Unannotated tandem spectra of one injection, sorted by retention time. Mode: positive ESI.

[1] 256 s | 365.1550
#mz	Intensity
177.092	38.8
181.096	40.8
187.110	42.9
205.101	46.9
243.102	53.1
251.139	38.8
303.195	42.9
323.081	57.1
331.045	38.8
337.380	42.9
347.192	32.6
363.181	69.4
363.215	100.0

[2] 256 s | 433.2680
#mz	Intensity
91.054	5.0
97.098	5.2
107.084	7.6
112.985	4.7
125.094	9.7
132.094	7.3
137.052	5.5
153.097	4.7
171.100	11.6
189.110	10.0
227.127	25.6
228.132	10.2
234.084	5.5
235.136	6.2
236.139	4.7
245.138	100.0
246.141	13.5
259.150	4.7
361.224	5.0
395.297	5.2
396.282	5.2
397.220	29.4
398.229	16.3
399.331	5.0
415.234	50.5
416.231	8.3
417.232	5.7
431.258	8.5

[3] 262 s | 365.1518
#mz	Intensity
107.090	25.3
119.088	29.3
123.079	28.0
135.007	25.3
163.061	28.0
175.113	26.7
195.126	26.7
229.110	25.3
235.189	33.3
237.101	17.3
242.174	26.7
243.099	49.3
283.138	30.7
289.060	28.0
327.186	29.3
327.308	26.7
335.181	30.7
345.201	30.7
363.210	100.0

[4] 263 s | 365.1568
#mz	Intensity
91.052	49.0
104.101	61.2
125.061	42.9
193.084	44.9
197.108	38.8
243.097	38.8
244.105	38.8
275.093	30.6
290.183	53.1
305.040	38.8
309.206	65.3
327.233	40.8
345.198	34.7
348.213	28.6
355.710	42.9
363.162	40.8
363.201	100.0
363.247	34.7

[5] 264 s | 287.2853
#mz	Intensity
142.010	4.1
143.105	6.6
226.216	100.0
227.222	19.8
237.095	4.9
257.093	4.9
263.079	4.9
270.242	25.6
270.280	4.3
271.245	4.8
285.279	15.6

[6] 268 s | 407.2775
#mz	Intensity
93.040	33.9
101.060	33.9
112.045	42.9
121.039	100.0
124.046	33.9
125.097	41.1
130.059	35.7
139.049	32.1
141.113	39.3
145.099	33.9
168.081	35.7
235.110	39.3
307.127	35.7
311.129	33.9
330.177	44.6
335.170	37.5
335.218	41.1
363.203	51.8
363.700	37.5
365.127	39.3
371.239	33.9
383.710	60.7
385.196	33.9
387.212	35.7
389.178	35.7
389.240	50.0
397.664	41.1
405.227	51.8

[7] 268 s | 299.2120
#mz	Intensity
109.101	16.9
123.112	8.5
125.085	8.5
146.995	9.3
151.109	8.1
165.128	8.9
174.157	11.0
182.114	9.3
183.172	10.2
200.199	10.2
217.055	9.3
222.229	8.1
224.097	11.0
226.216	7.6
226.960	8.1
239.237	8.1
243.075	8.9
244.065	8.1
248.242	10.6
257.246	47.9
258.247	9.3
264.231	19.5
266.246	100.0
275.257	21.6
276.258	8.1
279.194	8.1
279.230	8.9
297.236	9.7

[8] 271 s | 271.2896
#mz	Intensity
111.114	4.8
118.000	5.5
143.087	5.3
159.965	6.0
177.093	4.8
183.181	5.0
191.141	6.3
191.180	4.8
193.195	5.5
195.040	5.5
223.901	4.8
229.219	4.5
240.232	100.0
241.237	20.9
254.250	15.9
256.182	5.3
269.180	4.8

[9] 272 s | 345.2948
#mz	Intensity
105.031	8.7
106.048	4.5
133.083	4.2
157.051	4.5
163.074	34.8
164.078	9.6
179.039	4.2
225.868	4.5
226.216	100.0
227.220	20.8
273.135	4.5
329.286	4.2

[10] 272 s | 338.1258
#mz	Intensity
112.047	70.0
125.092	80.0
151.094	66.7
179.074	73.3
197.885	66.7
213.156	63.3
278.036	80.0
301.129	76.7
307.120	63.3
321.200	100.0
335.178	70.0
336.191	73.3
336.220	83.3

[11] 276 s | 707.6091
#mz	Intensity
126.055	7.7
155.099	5.4
161.091	5.0
183.178	5.7
199.151	5.9
233.045	4.8
240.231	15.9
262.213	16.6
265.102	5.0
299.308	7.3
307.270	23.1
308.272	11.3
317.084	5.2
343.291	5.4
344.878	6.3
365.136	8.2
365.276	100.0
366.278	24.7
390.238	5.2
448.939	5.4
503.167	5.2
533.411	5.2
534.427	10.7
535.108	5.9
591.139	5.2
599.872	5.2
602.851	6.6
662.135	5.0

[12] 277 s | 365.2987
#mz	Intensity
119.095	28.8
151.099	31.8
175.121	39.4
214.074	30.3
234.075	33.3
238.132	31.8
240.232	92.4
241.188	33.3
241.233	48.5
243.103	30.3
262.215	53.0
305.995	33.3
307.268	100.0
321.297	27.3
331.222	19.7
346.190	36.4
348.881	28.8
350.152	30.3
355.770	28.8
362.779	28.8
363.175	22.7

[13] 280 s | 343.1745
#mz	Intensity
91.056	7.2
105.034	11.2
106.038	7.5
109.105	7.5
121.095	6.9
163.076	73.2
164.088	5.3
167.114	7.5
168.069	7.5
199.131	6.5
207.139	6.5
209.158	6.2
225.149	7.5
240.231	100.0
241.235	15.0
283.108	8.7
286.160	5.9
305.248	6.2
320.026	7.2
323.117	5.9
341.130	6.2

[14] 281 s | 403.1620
#mz	Intensity
99.044	25.0
121.097	23.9
127.039	21.7
137.064	23.9
141.021	20.7
179.998	31.5
183.033	100.0
193.104	23.9
211.025	21.7
212.075	23.9
234.157	25.0
248.085	23.9
258.066	27.2
259.062	44.6
277.076	21.7
311.058	26.1
312.115	30.4
313.069	25.0
329.066	40.2
343.049	23.9
348.213	25.0
353.194	23.9
367.128	26.1
370.208	22.8
383.839	22.8
387.067	31.5
388.107	55.5
401.193	44.6

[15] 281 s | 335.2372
#mz	Intensity
91.056	56.1
95.086	46.3
105.035	56.1
149.059	100.0
151.123	46.3
151.145	46.3
169.093	56.1
199.070	46.3
250.165	53.7
261.177	46.3
273.056	46.3
333.196	39.0

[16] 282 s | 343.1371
#mz	Intensity
105.032	33.5
125.023	16.8
150.030	11.9
163.075	100.0
164.076	12.4
165.091	11.3
182.009	11.3
183.105	11.9
201.015	12.4
213.092	11.3
240.232	90.8
241.236	25.9
241.268	14.6
249.097	11.9
249.157	14.6
250.071	14.1
253.088	11.3
258.089	11.3
266.057	19.5
279.051	12.4
281.079	20.5
285.075	17.3
289.181	14.1
297.070	23.2
298.090	29.2
299.093	11.9
309.077	16.2
313.067	17.8

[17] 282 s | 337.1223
#mz	Intensity
111.045	50.0
132.094	38.0
177.041	38.0
178.056	42.0
190.109	50.0
225.116	48.0
263.198	46.0
279.167	50.0
299.272	40.0
301.094	46.0
302.929	40.0
304.186	38.0
335.149	36.0
335.182	100.0
335.220	88.0

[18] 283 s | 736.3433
#mz	Intensity
119.088	45.2
150.099	50.0
177.094	59.5
183.112	100.0
184.078	45.2
190.930	64.3
199.112	52.4
202.046	54.8
261.106	45.2
318.019	57.1
357.692	66.7
410.178	61.9
421.214	45.2
439.253	52.4
455.187	50.0
460.726	45.2
462.260	47.6
499.370	45.2
500.307	47.6
510.193	47.6
519.209	59.5
551.661	66.7
600.715	54.8
604.844	47.6
691.292	71.4
701.429	54.8
733.965	52.4
734.404	31.0

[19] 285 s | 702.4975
#mz	Intensity
94.063	5.5
121.064	6.3
127.056	5.5
187.079	6.0
204.108	5.8
240.087	6.6
250.254	9.6
251.252	6.0
260.238	14.0
263.233	5.8
267.164	6.3
278.249	7.4
280.264	18.1
281.262	10.2
288.287	8.8
298.273	10.7
299.280	8.2
300.304	5.8
306.203	6.3
316.284	100.0
317.286	28.0
318.285	8.5
387.192	5.5
418.332	5.8
455.267	6.0
595.410	8.0
635.123	7.1
650.299	6.9

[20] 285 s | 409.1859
#mz	Intensity
131.047	66.7
153.050	63.3
163.072	63.3
169.080	66.7
181.034	66.7
187.144	70.0
192.877	76.7
201.026	80.0
228.136	63.3
235.137	66.7
247.162	63.3
263.185	80.0
276.159	76.7
290.169	100.0
291.186	66.7
315.207	76.7
335.214	66.7
352.201	63.3
386.261	66.7
389.232	73.3
407.233	73.3

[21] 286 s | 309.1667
#mz	Intensity
105.071	52.2
115.056	100.0
119.051	50.0
133.065	95.4
135.082	61.3
137.058	72.7
144.054	50.0
147.079	61.3
161.060	88.6
161.091	52.2
162.066	77.2
163.075	77.2
175.075	84.0
178.075	52.2
179.068	50.0
179.087	50.0
183.081	61.3
201.093	54.5
203.102	50.0
216.118	50.0
225.089	54.5
235.075	95.4
236.080	68.2
249.096	50.0
249.132	84.0
251.072	52.2
267.103	63.6
306.900	52.2

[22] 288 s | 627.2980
#mz	Intensity
93.036	75.0
109.066	89.3
151.111	85.7
171.108	85.7
184.108	67.9
199.126	78.6
235.793	85.7
241.145	89.3
245.131	96.4
246.144	67.9
251.160	75.0
254.134	82.1
261.984	85.7
265.157	75.0
316.924	67.9
321.157	67.9
365.176	100.0
372.169	67.9
373.137	78.6
426.742	67.9
447.529	82.1
459.072	67.9
509.820	75.0
523.958	92.9
534.307	75.0
581.051	75.0
601.802	78.6
607.301	89.3

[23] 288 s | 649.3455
#mz	Intensity
98.067	27.8
113.059	73.3
123.081	28.9
127.078	43.3
129.052	25.6
129.067	24.5
129.095	23.3
133.101	25.6
155.069	100.0
173.079	71.1
181.082	27.8
199.092	24.5
206.955	23.3
217.106	35.6
220.109	25.6
221.148	22.2
225.134	25.6
227.086	25.6
231.097	22.2
261.131	23.3
335.214	22.2
337.111	68.9
389.174	30.0
433.206	38.9
605.285	60.0
606.281	24.5
628.586	24.5
647.281	25.6

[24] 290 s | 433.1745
#mz	Intensity
165.055	48.2
177.055	38.3
183.024	44.5
205.085	40.7
285.045	43.2
286.082	43.2
289.073	77.8
290.073	38.3
299.048	44.5
312.059	46.9
314.037	43.2
327.051	63.0
328.062	38.3
329.065	55.5
332.085	48.2
341.074	35.8
342.074	39.5
345.058	100.0
355.049	35.8
359.074	64.2
360.083	35.8
369.068	40.7
387.069	38.3
388.073	34.6
403.096	87.7
418.126	65.4
419.129	48.2
431.234	35.8

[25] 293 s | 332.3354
#mz	Intensity
105.033	38.9
109.099	15.3
149.058	100.0
150.063	31.3
155.107	11.4
171.033	16.8
203.183	15.3
217.105	17.5
271.121	21.4
271.278	14.5
290.915	17.5
297.208	14.5
312.219	13.0
313.061	14.5
316.285	18.3

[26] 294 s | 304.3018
#mz	Intensity
111.007	24.5
115.049	21.1
119.088	24.5
123.116	24.5
135.007	21.1
141.094	28.9
143.097	22.2
213.116	30.0
227.053	18.9
238.253	38.9
242.248	24.5
243.258	24.5
251.246	16.7
257.189	23.3
268.263	61.1
269.265	48.9
281.791	35.6
286.277	100.0
287.273	42.2
288.279	21.1

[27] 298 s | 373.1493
#mz	Intensity
99.044	60.0
103.059	65.7
115.059	85.7
125.018	54.3
125.096	68.6
137.066	65.7
168.001	57.2
171.098	57.2
183.027	57.2
184.051	60.0
211.024	100.0
214.069	48.6
239.037	60.0
259.022	54.3
261.177	54.3
263.227	62.9
271.055	82.9
283.051	60.0
285.033	54.3
300.063	91.4
315.094	42.9
329.141	71.4
343.081	68.6
354.182	57.2
358.106	40.0
368.225	54.3
371.165	54.3
371.274	42.9

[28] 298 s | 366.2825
#mz	Intensity
123.114	32.2
125.094	39.0
129.088	33.9
156.091	33.9
167.034	33.9
203.061	40.7
210.113	35.6
250.974	35.6
264.966	37.3
294.131	32.2
311.080	33.9
315.906	32.2
348.254	100.0
349.260	25.4
351.187	44.1

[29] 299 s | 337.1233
#mz	Intensity
171.962	37.5
248.953	33.9
273.148	35.7
317.225	35.7
321.247	37.5
326.154	39.3
335.036	35.7
335.179	48.2
335.223	100.0
335.301	39.3

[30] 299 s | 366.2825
#mz	Intensity
111.081	39.2
119.082	54.9
126.052	37.2
127.005	41.2
141.007	39.2
185.129	43.1
212.131	39.2
249.107	43.1
255.168	47.1
278.892	41.2
307.193	41.2
327.326	47.1
331.280	37.2
348.252	100.0

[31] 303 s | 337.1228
#mz	Intensity
115.057	57.5
131.083	57.5
148.120	47.5
152.120	50.0
167.103	47.5
209.975	55.0
230.970	55.0
248.006	47.5
263.082	57.5
272.086	60.0
297.117	55.0
297.147	52.5
320.025	52.5
335.121	57.5
335.217	100.0

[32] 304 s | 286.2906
#mz	Intensity
97.066	4.4
107.084	4.3
108.866	4.6
109.103	4.3
164.077	4.1
187.166	4.4
207.213	4.4
213.162	4.8
235.937	4.6
238.254	19.2
239.248	4.6
250.259	4.6
268.264	100.0
269.101	4.4
269.265	17.6
275.208	4.8

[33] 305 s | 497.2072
#mz	Intensity
109.101	57.9
110.999	50.0
163.072	73.7
217.069	50.0
233.081	100.0
245.075	60.5
263.230	57.9
283.144	50.0
308.190	55.2
337.223	57.9
345.110	68.4
371.147	42.1
372.227	52.6
375.171	55.2
444.766	50.0
445.302	50.0
460.316	57.9
464.358	34.2

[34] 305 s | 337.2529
#mz	Intensity
137.089	82.8
141.122	82.8
205.987	68.9
212.840	68.9
213.072	68.9
243.177	72.4
265.257	86.2
289.080	65.5
290.095	75.8
335.127	100.0
335.179	62.1
335.228	65.5

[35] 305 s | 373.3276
#mz	Intensity
134.105	4.4
138.050	5.2
183.097	4.6
254.248	100.0
255.248	17.6
267.902	4.4
291.118	4.0
300.197	4.0
313.205	8.6
322.252	4.6

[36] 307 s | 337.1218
#mz	Intensity
125.096	29.2
147.118	29.2
199.117	29.2
239.979	30.8
242.970	29.2
248.126	29.2
253.263	38.4
263.076	30.8
276.959	30.8
288.154	30.8
294.053	29.2
335.122	26.2
335.226	100.0

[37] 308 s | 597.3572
#mz	Intensity
107.088	48.8
109.095	44.2
163.073	58.1
175.097	46.5
178.175	55.8
193.070	48.8
203.104	48.8
211.115	51.2
215.178	53.5
233.172	44.2
243.072	46.5
245.075	60.5
281.137	46.5
284.142	46.5
284.243	46.5
284.991	53.5
331.877	46.5
374.190	48.8
395.222	86.0
402.241	51.2
415.247	48.8
441.201	48.8
441.309	48.8
532.196	55.8
539.052	46.5
546.323	51.2
583.301	67.5
595.346	100.0

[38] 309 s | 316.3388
#mz	Intensity
105.034	32.8
106.039	18.8
106.083	33.6
109.066	15.6
135.113	14.8
149.059	100.0
150.063	17.2
179.140	18.8
196.180	17.2
197.150	15.6
227.080	14.8
229.158	14.8
243.146	18.0
255.139	21.9
279.229	21.1
282.273	14.1
293.130	14.8
296.130	18.8
297.198	15.6
300.285	33.6
314.353	15.6

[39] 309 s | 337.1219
#mz	Intensity
91.900	18.8
157.999	18.8
215.018	19.8
223.062	20.8
297.068	19.8
304.082	19.8
321.186	18.8
335.125	13.9
335.220	100.0

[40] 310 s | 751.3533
#mz	Intensity
95.083	4.7
110.102	4.1
171.100	4.3
212.101	4.7
303.125	7.3
316.316	4.3
317.899	6.3
332.910	4.3
337.100	6.1
337.233	5.5
338.109	4.3
361.168	7.5
415.215	4.9
419.142	4.1
421.277	4.5
437.194	100.0
438.197	25.7
439.195	11.4
481.831	4.7
492.273	4.7
577.338	5.1
668.387	4.5

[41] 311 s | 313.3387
#mz	Intensity
105.031	24.7
106.041	30.6
106.086	22.4
112.047	22.4
149.059	100.0
149.107	28.3
150.065	23.5
201.154	22.4
215.178	22.4
251.245	27.1
268.263	53.0
279.235	29.4
311.220	22.4
311.257	18.8

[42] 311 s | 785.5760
#mz	Intensity
268.264	100.0
269.267	12.6
371.327	83.9
372.329	21.3

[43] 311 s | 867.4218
#mz	Intensity
126.059	4.3
437.198	6.5
451.268	6.7
453.167	100.0
454.168	28.3
455.168	12.9

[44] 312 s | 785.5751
#mz	Intensity
268.263	75.1
269.265	16.9
371.327	100.0
372.332	27.0
373.330	5.2

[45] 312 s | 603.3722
#mz	Intensity
93.067	4.7
97.100	8.9
125.099	8.9
127.099	4.9
135.079	7.3
149.088	4.7
153.088	4.7
171.099	11.6
227.126	54.0
228.128	9.1
245.142	6.2
313.279	5.6
337.095	5.1
397.223	50.2
397.263	5.6
398.226	6.4
407.241	5.1
415.232	100.0
416.240	24.0
417.232	10.9
433.247	7.1
549.310	10.2
567.322	42.5
568.320	19.1
570.310	6.9
585.326	50.0
586.333	22.4
587.332	6.0

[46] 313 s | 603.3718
#mz	Intensity
107.085	14.4
125.096	17.4
135.079	15.9
143.106	7.3
153.092	7.6
171.102	7.0
211.144	7.6
227.126	84.7
228.130	20.2
229.142	7.0
266.129	7.3
365.143	16.5
366.150	9.2
379.204	10.4
385.344	8.3
397.219	62.1
398.231	26.6
411.238	10.1
415.234	100.0
416.237	33.6
417.235	19.0
446.109	7.0
549.296	21.4
567.318	42.5
568.318	13.1
585.326	65.4
586.337	21.4
587.438	7.0

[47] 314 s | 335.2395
#mz	Intensity
105.034	58.6
106.041	46.3
107.084	53.6
149.061	97.6
150.060	100.0
227.110	46.3
239.988	73.2
249.188	46.3
259.131	51.2
275.199	51.2
281.231	56.1
292.083	56.1
317.130	46.3
330.174	56.1
333.204	53.6

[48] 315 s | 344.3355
#mz	Intensity
105.032	10.0
163.076	33.6
225.220	8.6
227.173	4.4
242.244	5.8
252.154	4.0
276.268	6.8
278.284	10.7
291.271	4.5
306.275	4.0
307.282	4.5
308.294	100.0
309.296	23.2
310.292	5.8
326.305	18.5

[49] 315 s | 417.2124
#mz	Intensity
92.061	14.3
105.031	15.0
119.084	100.0
120.097	17.3
125.134	15.8
135.085	18.0
141.089	14.3
160.007	16.5
176.114	17.3
177.057	17.3
178.088	14.3
257.013	15.8
260.124	18.0
295.118	14.3
335.221	15.0
342.081	15.8
374.101	15.0
383.228	15.0
383.321	14.3
403.055	16.5
403.230	15.0
414.203	15.0
415.213	15.8

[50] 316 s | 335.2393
#mz	Intensity
132.963	59.5
137.096	73.0
139.019	54.1
149.061	56.8
150.065	100.0
179.071	51.4
189.126	62.2
263.095	70.3
333.317	54.1

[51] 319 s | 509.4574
#mz	Intensity
142.999	6.1
144.114	5.0
145.125	5.6
239.117	5.3
258.034	5.6
265.143	4.5
266.210	100.0
267.153	11.4
267.216	11.9
286.900	5.3
295.131	4.8
383.185	5.8
435.258	5.0
441.364	5.0
477.326	4.2
485.811	9.0
507.312	6.6

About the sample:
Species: Homo sapiens
Acquired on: maXis
Material: skin swab
Data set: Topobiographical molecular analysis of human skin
